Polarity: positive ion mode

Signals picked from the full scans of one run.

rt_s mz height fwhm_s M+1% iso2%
266 791.193 8.2e1 5 - -
266 786.186 5.6e1 4 - -
266 785.181 5.3e1 5 - -
266 841.108 5.0e1 3 - -
266 820.203 4.8e1 3 - -
266 1464.273 4.6e1 2 104 -
266 840.109 3.9e1 3 - -
266 1250.334 3.5e1 3 - -
266 649.124 2.5e1 4 - -
266 651.607 1.7e1 3 - -
266 768.066 1.5e1 5 - -
267 565.150 6.4e1 8 - -
268 577.152 5.3e1 3 - -
268 249.102 3.2e1 3 - -
268 155.030 2.5e1 7 - -
269 737.400 6.1e1 3 - -
269 736.731 7.2e1 4 46 -
269 113.962 4.6e1 13 - -
269 542.198 3.1e1 2 - -
269 141.955 3.0e1 6 - -
270 128.949 4.1e1 26 - -
270 374.219 2.8e1 4 - -
270 578.150 2.3e1 7 - -
271 145.926 1.9e1 5 - -
272 201.115 1.9e1 4 - -
272 111.017 2.9e1 9 - -
272 612.164 2.8e1 4 - -
273 186.956 2.7e1 7 - -
273 111.982 1.7e1 9 - -
274 423.113 7.0e1 3 - -
274 235.177 2.0e1 5 - -
274 496.206 6.5e1 3 - -
274 141.958 2.7e1 9 - -
274 455.067 1.6e1 4 - -
275 756.313 6.0e1 3 - -
275 579.157 5.5e1 5 - -
275 963.281 1.7e1 3 - -
276 611.155 8.0e1 9 - -
276 143.112 1.8e1 4 - -
277 462.255 3.3e1 4 - -
277 461.760 5.7e1 3 - -
277 581.138 5.5e1 4 - -
278 363.140 7.9e1 3 - -
278 163.130 6.0e1 4 - -
279 369.115 4.6e1 3 - -
279 626.192 4.8e1 3 - -
279 359.139 4.4e1 4 - -
279 565.136 2.8e1 6 - -
280 760.176 5.4e1 3 - -
280 137.058 5.3e1 3 - -
280 790.174 3.0e1 3 - -
281 165.051 3.5e1 3 - -
281 186.958 2.4e1 5 - -
281 303.041 2.2e1 3 - -
282 545.188 5.7e1 2 - -
284 557.156 3.8e1 4 - -
284 831.217 5.8e1 4 - -
284 287.047 2.1e1 3 - -
285 655.177 8.4e1 3 - -
285 578.150 4.0e1 9 - -
286 130.964 4.8e1 27 - -
286 344.249 4.3e1 3 - -
286 158.001 1.9e1 4 - -
286 424.145 1.6e1 5 - -
286 359.147 1.5e1 3 - -
287 113.964 3.3e1 4 - -
287 626.282 6.0e1 5 - -
287 756.316 3.3e1 4 - -
288 757.188 3.3e1 3 - -
288 593.202 2.9e1 4 - -
288 427.181 1.5e1 4 - -
289 186.954 3.0e1 7 - -
289 411.184 2.9e1 3 - -
289 157.998 1.8e1 4 - -
289 225.071 3.1e1 2 - -
290 758.332 5.1e1 4 - -
290 823.193 7.9e1 3 - -
290 839.152 2.6e1 2 - -
291 854.115 5.4e1 4 - -
291 796.113 2.6e1 4 - -
291 814.175 2.1e1 2 - -
291 177.053 8.0e1 4 - -
291 833.201 3.5e1 3 - -
292 798.143 3.9e1 5 - -
292 764.175 3.6e1 5 - -
292 1626.316 2.7e1 3 - -
292 834.192 1.9e1 5 - -
292 1511.384 7.5e1 3 95 -
292 1571.388 7.2e1 4 - -
292 1263.310 6.8e1 3 - -
292 1566.294 3.3e1 4 - -
292 870.106 1.7e1 5 - -
293 1564.324 6.8e1 3 99 -
293 1594.320 5.8e1 4 116 -
293 648.071 3.2e1 5 - -
293 398.053 1.7e1 4 - -
293 826.118 5.2e1 3 - -
293 401.155 2.1e1 3 - -
294 772.582 6.9e1 4 - -
294 625.151 4.4e1 4 - -
